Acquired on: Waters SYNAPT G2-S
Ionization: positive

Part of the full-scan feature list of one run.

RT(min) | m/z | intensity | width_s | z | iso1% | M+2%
6.74 | 660.308 | 8.2e4 | 5 | 1 | 30 | 8
6.74 | 324.176 | 7.0e4 | 5 | 1 | 12 | -
6.74 | 496.175 | 5.5e4 | 5 | 1 | 22 | -
6.74 | 841.326 | 4.5e4 | 5 | 1 | 35 | -
6.74 | 335.106 | 3.6e4 | 5 | - | - | -
6.74 | 499.240 | 2.4e4 | 5 | - | - | -
6.74 | 144.065 | 2.0e4 | 5 | - | - | -
6.74 | 337.139 | 1.9e4 | 5 | - | - | -
6.74 | 355.189 | 1.7e4 | 8 | 3 | 41 | -
6.74 | 486.256 | 1.6e4 | 4 | - | - | -
6.74 | 114.037 | 1.5e4 | 5 | - | - | -
6.74 | 532.278 | 1.4e4 | 10 | 2 | 44 | -
6.74 | 485.244 | 1.3e4 | 5 | - | - | -
6.74 | 176.071 | 1.0e4 | 5 | - | - | -
6.75 | 490.261 | 1.2e4 | 8 | - | - | -
6.75 | 543.282 | 1.1e4 | 7 | 2 | 45 | -
6.75 | 546.287 | 1.0e4 | 7 | - | - | -
6.75 | 482.306 | 1.0e4 | 8 | - | - | -
6.75 | 416.274 | 9.8e3 | 5 | - | - | -
6.80 | 292.129 | 3.9e4 | 6 | - | - | -
6.80 | 380.183 | 1.1e4 | 6 | - | - | -
6.80 | 136.076 | 1.0e4 | 9 | - | - | -
6.82 | 259.115 | 2.3e4 | 6 | - | - | -
6.82 | 430.302 | 1.6e4 | 4 | - | - | -
6.83 | 547.264 | 8.6e4 | 5 | 1 | 26 | 8
6.83 | 314.207 | 1.9e4 | 8 | 1 | 21 | -
6.83 | 352.149 | 1.5e4 | 11 | - | - | -
6.83 | 560.283 | 1.3e4 | 6 | - | - | -
6.85 | 393.174 | 5.6e4 | 6 | - | - | -
6.85 | 411.221 | 2.0e4 | 6 | 1 | 28 | -
6.85 | 389.239 | 1.5e4 | 9 | - | - | -
6.85 | 279.681 | 9.4e3 | 4 | - | - | -
6.87 | 425.237 | 3.9e4 | 7 | 1 | 26 | -
6.87 | 403.255 | 3.0e4 | 4 | - | - | -
6.87 | 461.258 | 2.7e4 | 7 | - | - | -
6.87 | 504.274 | 2.7e4 | 12 | 1 | 28 | -
6.87 | 451.218 | 1.8e4 | 5 | - | - | -
6.87 | 429.235 | 1.6e4 | 6 | - | - | -
6.87 | 508.202 | 1.3e4 | 8 | - | - | -
6.87 | 424.222 | 1.2e4 | 6 | - | - | -
6.87 | 528.277 | 1.2e4 | 18 | 1 | 37 | -
6.87 | 473.741 | 9.5e3 | 4 | - | - | -
6.88 | 261.124 | 3.2e4 | 7 | - | - | -
6.88 | 458.690 | 2.8e4 | 10 | 1 | 19 | -
6.88 | 579.313 | 2.5e4 | 4 | - | - | -
6.88 | 458.309 | 2.2e4 | 4 | - | - | -
6.88 | 416.287 | 2.2e4 | 6 | - | - | -
6.88 | 265.155 | 1.6e4 | 6 | - | - | -
6.88 | 245.113 | 1.6e4 | 10 | 1 | 17 | -
6.88 | 456.318 | 1.6e4 | 5 | - | - | -
6.88 | 423.223 | 1.6e4 | 7 | - | - | -
6.88 | 345.223 | 1.4e4 | 5 | - | - | -
6.88 | 262.121 | 1.4e4 | 6 | - | - | -
6.88 | 375.224 | 1.1e4 | 12 | - | - | -
6.88 | 374.228 | 1.1e4 | 6 | - | - | -
6.88 | 431.249 | 1.1e4 | 14 | - | - | -
6.88 | 588.291 | 1.0e4 | 13 | 3 | 54 | -
6.88 | 453.234 | 9.9e3 | 13 | - | - | -
6.90 | 188.071 | 1.6e4 | 12 | - | - | -
6.90 | 474.257 | 1.4e4 | 18 | - | - | -
6.90 | 276.134 | 1.4e4 | 5 | - | - | -
6.92 | 479.250 | 3.2e4 | 8 | 1 | 36 | -
6.92 | 452.230 | 1.3e4 | 5 | 3 | 52 | -
6.92 | 555.313 | 1.2e4 | 5 | - | - | -
6.92 | 439.219 | 1.1e4 | 19 | - | - | -
6.92 | 467.200 | 9.7e3 | 10 | 1 | 38 | -
6.94 | 436.180 | 1.9e4 | 7 | - | - | -
6.94 | 306.145 | 1.9e4 | 6 | - | - | -
6.94 | 473.225 | 1.8e4 | 5 | - | - | -
6.94 | 409.206 | 1.2e4 | 15 | - | - | -
6.94 | 246.179 | 9.9e3 | 4 | - | - | -
6.94 | 482.296 | 9.6e3 | 9 | - | - | -
6.95 | 295.129 | 1.0e5 | 3 | 1 | 13 | -
6.95 | 245.186 | 7.1e4 | 5 | - | - | -
6.95 | 371.215 | 3.9e4 | 4 | - | - | -
6.95 | 516.290 | 1.8e4 | 8 | - | - | -
6.95 | 380.546 | 1.4e4 | 5 | - | - | -
6.95 | 451.252 | 1.3e4 | 4 | - | - | -
6.95 | 447.244 | 1.2e4 | 12 | - | - | -
6.95 | 361.205 | 1.1e4 | 6 | 3 | 49 | -
6.95 | 267.168 | 1.1e4 | 6 | - | - | -
6.95 | 462.234 | 1.1e4 | 4 | - | - | -
6.95 | 699.847 | 9.5e3 | 7 | 2 | 96 | -
6.97 | 457.265 | 2.6e4 | 6 | - | - | -
6.97 | 380.202 | 2.4e4 | 6 | - | - | -
6.97 | 460.313 | 2.3e4 | 5 | - | - | -
6.97 | 567.297 | 1.4e4 | 8 | 3 | 73 | -
6.97 | 548.250 | 1.3e4 | 4 | - | - | -
6.97 | 458.283 | 9.4e3 | 4 | - | - | -
6.99 | 316.129 | 2.2e4 | 5 | - | - | -
6.99 | 376.193 | 1.6e4 | 5 | 3 | 55 | -
6.99 | 563.787 | 1.1e4 | 7 | 2 | 88 | -
6.99 | 421.476 | 9.8e3 | 4 | 2 | 41 | -
7.00 | 197.128 | 1.6e5 | 4 | 1 | 9 | -
7.00 | 450.265 | 1.6e4 | 5 | - | - | -
7.00 | 562.277 | 1.2e4 | 7 | 1 | 41 | -
7.00 | 403.219 | 1.1e4 | 13 | - | - | -
7.00 | 521.267 | 1.1e4 | 8 | 1 | 39 | -
7.00 | 511.261 | 1.1e4 | 4 | 3 | 53 | -
7.00 | 421.729 | 1.1e4 | 5 | - | - | -
